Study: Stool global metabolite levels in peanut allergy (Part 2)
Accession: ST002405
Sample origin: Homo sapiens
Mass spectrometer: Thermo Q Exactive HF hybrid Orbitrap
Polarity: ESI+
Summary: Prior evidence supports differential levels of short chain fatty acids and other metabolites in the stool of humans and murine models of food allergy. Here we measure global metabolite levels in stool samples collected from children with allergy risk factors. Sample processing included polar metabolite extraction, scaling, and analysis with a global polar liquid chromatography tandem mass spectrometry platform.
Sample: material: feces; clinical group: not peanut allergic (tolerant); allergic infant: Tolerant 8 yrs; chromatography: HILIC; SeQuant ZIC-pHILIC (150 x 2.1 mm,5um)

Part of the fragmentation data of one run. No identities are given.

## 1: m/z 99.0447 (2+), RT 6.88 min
strong (>30%): 69.0343
medium (5-30%): 53.0397 71.0502 81.0342 99.0449

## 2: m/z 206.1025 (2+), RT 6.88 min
strong (>30%): 188.0920
medium (5-30%): 60.0452 69.0344 111.0447 146.0810 164.0918 206.1026
weak (<5%): 83.0500

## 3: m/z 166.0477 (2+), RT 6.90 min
strong (>30%): 120.0812
medium (5-30%): 103.0548

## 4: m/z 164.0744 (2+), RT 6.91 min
strong (>30%): 61.0115 70.0659 116.0710 118.0689 133.0319 164.0740
medium (5-30%): 60.0454 86.0608 87.0271 88.0400 100.0251 104.0712 122.0816 146.0811

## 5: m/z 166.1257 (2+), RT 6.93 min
strong (>30%): 120.0812
medium (5-30%): 103.0547

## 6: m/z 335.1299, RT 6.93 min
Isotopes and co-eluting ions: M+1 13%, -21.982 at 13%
strong (>30%): 335.1310
weak (<5%): 243.0833

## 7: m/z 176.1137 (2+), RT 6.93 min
strong (>30%): 129.1049
medium (5-30%): 111.0815 176.1136
weak (<5%): 86.0606

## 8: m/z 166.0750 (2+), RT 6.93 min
strong (>30%): 120.0812
medium (5-30%): 103.0548

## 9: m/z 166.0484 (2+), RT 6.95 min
strong (>30%): 120.0812
medium (5-30%): 103.0548

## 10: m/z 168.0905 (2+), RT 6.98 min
strong (>30%): 120.0812 122.0881
medium (5-30%): 103.0547 104.0580 105.0616 121.0846 168.0902
weak (<5%): 122.0607 133.0552 140.0708

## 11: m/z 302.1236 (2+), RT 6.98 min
strong (>30%): 120.0812 137.0461 166.0865
medium (5-30%): 103.0548
weak (<5%): 110.0353

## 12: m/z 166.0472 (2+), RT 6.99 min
strong (>30%): 120.0812
medium (5-30%): 103.0548

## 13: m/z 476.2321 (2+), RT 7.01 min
strong (>30%): 97.0291 113.0601 143.0705 185.0811 279.1439
medium (5-30%): 59.0501 85.0291 87.0447 101.0605 155.0703 166.0866 167.0699 203.0917 441.1974

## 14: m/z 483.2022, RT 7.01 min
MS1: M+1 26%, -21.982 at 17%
strong (>30%): 483.2049
weak (<5%): 77.9479 205.0677

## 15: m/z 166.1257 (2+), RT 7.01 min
strong (>30%): 120.0812
medium (5-30%): 103.0548

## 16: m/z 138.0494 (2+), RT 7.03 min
strong (>30%): 138.0503
medium (5-30%): 111.0392 120.0397
weak (<5%): 55.0300 82.0407 83.0441 94.0406 95.0376 95.0439 96.0449 110.0352 111.0321

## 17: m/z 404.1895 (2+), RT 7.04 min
strong (>30%): 120.0812 166.0865
medium (5-30%): 103.0548

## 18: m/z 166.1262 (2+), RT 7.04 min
strong (>30%): 120.0812
medium (5-30%): 103.0548

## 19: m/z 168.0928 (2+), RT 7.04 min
strong (>30%): 120.0812 122.0881
medium (5-30%): 103.0548 105.0615 121.0846 168.0905
weak (<5%): 104.0582 133.0554

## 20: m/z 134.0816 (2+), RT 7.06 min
strong (>30%): 71.0499 99.0446 116.0704 117.0550
medium (5-30%): 69.0345 76.6179 79.9169 79.9426 79.9816 86.0609 87.3487 87.3785 96.2312 121.7906

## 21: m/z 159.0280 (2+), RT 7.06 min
strong (>30%): 159.0279
medium (5-30%): 70.0659
weak (<5%): 68.0504 72.0819 86.3587 86.7592 96.2216 107.8771 113.1080 114.0552 114.0917 115.0870 118.0655 154.4297

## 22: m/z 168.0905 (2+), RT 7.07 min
strong (>30%): 120.0811 122.0881
medium (5-30%): 103.0547 104.0580 105.0614 121.0847 168.0903
weak (<5%): 151.0659

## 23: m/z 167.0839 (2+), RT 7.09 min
strong (>30%): 121.0846
medium (5-30%): 103.0395 104.0581 120.0812
weak (<5%): 121.0322

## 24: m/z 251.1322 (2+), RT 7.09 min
strong (>30%): 115.0870 187.1160 215.1111 233.1213
medium (5-30%): 70.0659 72.0815 73.0849 87.0323 169.1049 205.1266 251.1354
weak (<5%): 84.0816 186.1130

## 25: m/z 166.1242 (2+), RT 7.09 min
strong (>30%): 120.0812
medium (5-30%): 103.0548

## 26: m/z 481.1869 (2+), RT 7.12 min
strong (>30%): 481.1895
weak (<5%): 421.1703 463.1780

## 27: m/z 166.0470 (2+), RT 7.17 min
strong (>30%): 120.0812
medium (5-30%): 103.0548

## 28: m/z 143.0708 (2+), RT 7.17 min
strong (>30%): 85.0291
medium (5-30%): 57.0345 59.0502
weak (<5%): 77.9419 143.0712

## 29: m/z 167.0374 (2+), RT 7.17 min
strong (>30%): 121.0847
medium (5-30%): 57.0344 65.0064 103.0395 104.0581 120.0811 121.0321 167.0373

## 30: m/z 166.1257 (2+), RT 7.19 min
strong (>30%): 120.0812
medium (5-30%): 103.0548

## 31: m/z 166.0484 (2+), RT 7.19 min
strong (>30%): 120.0812
medium (5-30%): 103.0547

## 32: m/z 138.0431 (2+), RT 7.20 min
strong (>30%): 95.0441 110.0353 111.0390 120.0396
medium (5-30%): 55.0300 56.0334 82.0406 83.0442 93.0286 94.0405 95.0375

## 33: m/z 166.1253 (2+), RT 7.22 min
strong (>30%): 120.0812
medium (5-30%): 103.0548

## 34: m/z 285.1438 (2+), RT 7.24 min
strong (>30%): 285.1448
medium (5-30%): 197.0922 270.1212
weak (<5%): 56.0504 94.0655 110.0607 111.0447 135.0560 138.0555 149.0712 151.0868 161.0717 226.1319 241.0816

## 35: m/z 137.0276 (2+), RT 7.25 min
strong (>30%): 94.0406 110.0354 119.0355
medium (5-30%): 55.0188 55.0299 67.0299 82.0407 92.0247

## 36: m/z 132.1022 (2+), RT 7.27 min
strong (>30%): 86.0971
medium (5-30%): 115.0394 132.1024

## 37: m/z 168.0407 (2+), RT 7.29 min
strong (>30%): 65.0064 96.0448 103.0395 104.0428 120.0811 122.0356 122.0882 168.0414
medium (5-30%): 57.0343 58.0377 103.0547 121.0845 124.0398 140.0710

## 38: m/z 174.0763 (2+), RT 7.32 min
strong (>30%): 82.0659 84.0451 156.0657 174.0764
medium (5-30%): 110.0605 128.0709 128.1074

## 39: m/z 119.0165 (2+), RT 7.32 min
strong (>30%): 55.0188
medium (5-30%): 119.0165

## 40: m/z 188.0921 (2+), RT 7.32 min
strong (>30%): 142.0865 146.0814 188.0918
medium (5-30%): 55.0552 56.0506 60.0454 70.0661 83.0501 98.0609 100.0764 101.0601 128.0712 142.1229 170.0817

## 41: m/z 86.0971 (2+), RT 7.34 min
strong (>30%): 86.0972
medium (5-30%): 58.0662 69.0708
weak (<5%): 54.1256 70.6938 73.3053 76.4558 76.5806 77.9413 79.8141 79.9472 79.9750 79.9805 83.3983

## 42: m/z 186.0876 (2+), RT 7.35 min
strong (>30%): 122.0604 128.0709 186.0876
medium (5-30%): 55.0551 82.0659 87.0560 109.0521 138.0552 140.0822 150.0550 168.0653
weak (<5%): 84.0816 144.0655 158.0928

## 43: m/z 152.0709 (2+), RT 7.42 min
strong (>30%): 107.0497 134.0603 152.0707
medium (5-30%): 59.0500 106.0656 135.0442
weak (<5%): 73.0655 79.0552

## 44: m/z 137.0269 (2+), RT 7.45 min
strong (>30%): 55.0188 65.0065 73.0293 94.0406 110.0354 119.0166 119.0356
medium (5-30%): 82.0408

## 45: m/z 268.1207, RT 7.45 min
strong (>30%): 86.0971 132.1021 137.0459
medium (5-30%): 137.0280

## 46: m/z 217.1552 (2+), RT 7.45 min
strong (>30%): 84.0815 116.0710 144.0811 154.1227 217.1548
medium (5-30%): 70.0660 74.0609 130.0862 147.1126 171.1497 176.0918
weak (<5%): 199.1080

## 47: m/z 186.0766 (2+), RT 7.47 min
strong (>30%): 87.0559 122.0603 138.0550 140.0817 168.0645
medium (5-30%): 80.0505 96.0449 109.0527 115.0505 126.0558 128.0710 144.0654 150.0552 158.0926

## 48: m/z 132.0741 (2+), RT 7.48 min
strong (>30%): 86.0971

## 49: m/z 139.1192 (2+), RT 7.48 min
strong (>30%): 92.1108
medium (5-30%): 55.0188 73.0291 81.0454 122.0717 139.1193

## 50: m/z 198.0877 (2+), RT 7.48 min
strong (>30%): 110.0717 152.0820 156.0769 198.0868
medium (5-30%): 83.0611 93.0453 95.0609 112.0399 140.0343 180.0779

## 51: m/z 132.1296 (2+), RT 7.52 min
strong (>30%): 86.0971

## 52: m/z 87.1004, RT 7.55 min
strong (>30%): 87.1003
medium (5-30%): 58.9360 79.8829 79.9201 79.9818

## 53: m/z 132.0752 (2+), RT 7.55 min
strong (>30%): 86.0972

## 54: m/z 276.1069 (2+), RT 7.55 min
strong (>30%): 138.0552 168.0657 186.0763
medium (5-30%): 84.0451 96.0450 98.0606 126.0552 144.0657 276.1083
weak (<5%): 69.0343 81.0343 97.0291

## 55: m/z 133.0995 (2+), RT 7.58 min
strong (>30%): 87.1004
medium (5-30%): 86.0971

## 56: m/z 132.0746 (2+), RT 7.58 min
strong (>30%): 86.0972

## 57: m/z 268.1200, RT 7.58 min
strong (>30%): 86.0972 132.1022 137.0460
medium (5-30%): 137.0275
weak (<5%): 227.1039

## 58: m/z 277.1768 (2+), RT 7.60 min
strong (>30%): 86.0971 132.1022 138.0552 139.0587 223.1444
medium (5-30%): 96.0451 126.0553 127.0588 128.0709 146.0814 168.0651 169.0690 187.0800 277.1761

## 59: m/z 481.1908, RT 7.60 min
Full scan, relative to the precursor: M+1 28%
strong (>30%): 481.1895
weak (<5%): 107.8794 421.1691 463.1775

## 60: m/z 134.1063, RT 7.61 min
strong (>30%): 86.0971 88.1036
medium (5-30%): 87.1002 134.1064
weak (<5%): 88.0975 107.0495
